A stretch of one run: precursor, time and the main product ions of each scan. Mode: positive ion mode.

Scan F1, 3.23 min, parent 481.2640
178.051 | 6 / 239.140 | 6 / 481.262 | 100

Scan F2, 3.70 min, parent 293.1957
156.136 | 18 / 175.107 | 9 / 193.121 | 15 / 194.084 | 15 / 202.126 | 15 / 207.126 | 9 / 211.129 | 85 / 212.095 | 47 / 230.104 | 100 / 231.111 | 9 / 248.116 | 21 / 257.116 | 13 / 280.191 | 42 / 293.195 | 71

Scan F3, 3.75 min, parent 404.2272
97.009 | 4 / 105.068 | 4 / 119.087 | 5 / 140.053 | 5 / 141.045 | 4 / 224.112 | 5 / 286.170 | 5 / 356.202 | 6 / 358.221 | 4 / 372.237 | 25 / 374.213 | 6 / 388.232 | 12 / 390.246 | 100 / 404.223 | 6

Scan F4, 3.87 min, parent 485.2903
158.077 | 30 / 159.110 | 27 / 211.150 | 30 / 227.145 | 24 / 285.094 | 41 / 319.236 | 24 / 338.255 | 24 / 412.288 | 100 / 413.281 | 43 / 430.299 | 81 / 448.309 | 59 / 466.316 | 59 / 467.314 | 37 / 470.287 | 33

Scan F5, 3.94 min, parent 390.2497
123.025 | 10 / 140.054 | 10 / 149.020 | 11 / 150.022 | 8 / 154.123 | 9 / 157.097 | 7 / 166.073 | 7 / 181.108 | 7 / 188.784 | 8 / 354.882 | 7 / 372.236 | 24 / 376.231 | 18 / 387.942 | 13 / 390.245 | 100

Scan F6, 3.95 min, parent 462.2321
158.081 | 9 / 171.115 | 12 / 209.133 | 13 / 211.151 | 9 / 213.163 | 16 / 225.158 | 8 / 227.142 | 11 / 255.174 | 8 / 295.208 | 7 / 319.242 | 21 / 337.250 | 32 / 412.284 | 100 / 430.295 | 65 / 448.306 | 17

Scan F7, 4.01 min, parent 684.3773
162.082 | 5 / 316.169 | 7 / 320.161 | 8 / 321.159 | 5 / 331.252 | 5 / 337.683 | 5 / 387.194 | 7 / 397.186 | 13 / 398.189 | 8 / 490.745 | 6 / 504.258 | 6 / 505.280 | 7 / 681.310 | 6 / 684.373 | 100

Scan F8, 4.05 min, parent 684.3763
316.160 | 6 / 317.162 | 6 / 320.817 | 4 / 373.202 | 4 / 387.192 | 10 / 409.222 | 5 / 412.304 | 5 / 421.232 | 4 / 427.200 | 4 / 502.217 | 4 / 513.249 | 4 / 522.264 | 5 / 682.359 | 4 / 684.372 | 100

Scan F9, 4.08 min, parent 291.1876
105.070 | 17 / 106.071 | 11 / 129.022 | 8 / 187.119 | 10 / 233.120 | 5 / 233.150 | 5 / 249.107 | 4 / 284.235 | 11 / 289.134 | 4 / 291.186 | 100

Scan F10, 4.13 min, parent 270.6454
99.891 | 18 / 105.070 | 17 / 109.100 | 32 / 119.089 | 29 / 133.103 | 18 / 153.090 | 28 / 162.084 | 19 / 199.100 | 26 / 220.242 | 23 / 244.135 | 18 / 253.133 | 54 / 254.145 | 20 / 254.207 | 18 / 262.141 | 100

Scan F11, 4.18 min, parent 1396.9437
319.251 | 6 / 412.284 | 31 / 413.288 | 12 / 430.294 | 63 / 431.297 | 18 / 448.307 | 60 / 449.308 | 15 / 466.316 | 100 / 467.319 | 35 / 468.325 | 9 / 931.623 | 85 / 932.627 | 34 / 933.619 | 17 / 934.629 | 6

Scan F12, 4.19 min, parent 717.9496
319.248 | 15 / 337.252 | 54 / 412.283 | 96 / 413.288 | 26 / 430.292 | 40 / 448.307 | 24 / 466.316 | 73 / 467.314 | 14 / 488.295 | 34 / 504.262 | 100 / 505.262 | 30 / 506.270 | 16 / 523.276 | 13 / 717.939 | 30

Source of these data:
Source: Cyanobacteria
Instrument: maXis
Preparation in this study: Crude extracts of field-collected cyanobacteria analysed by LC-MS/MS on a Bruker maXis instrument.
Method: maXis LC-MS/MS
Material: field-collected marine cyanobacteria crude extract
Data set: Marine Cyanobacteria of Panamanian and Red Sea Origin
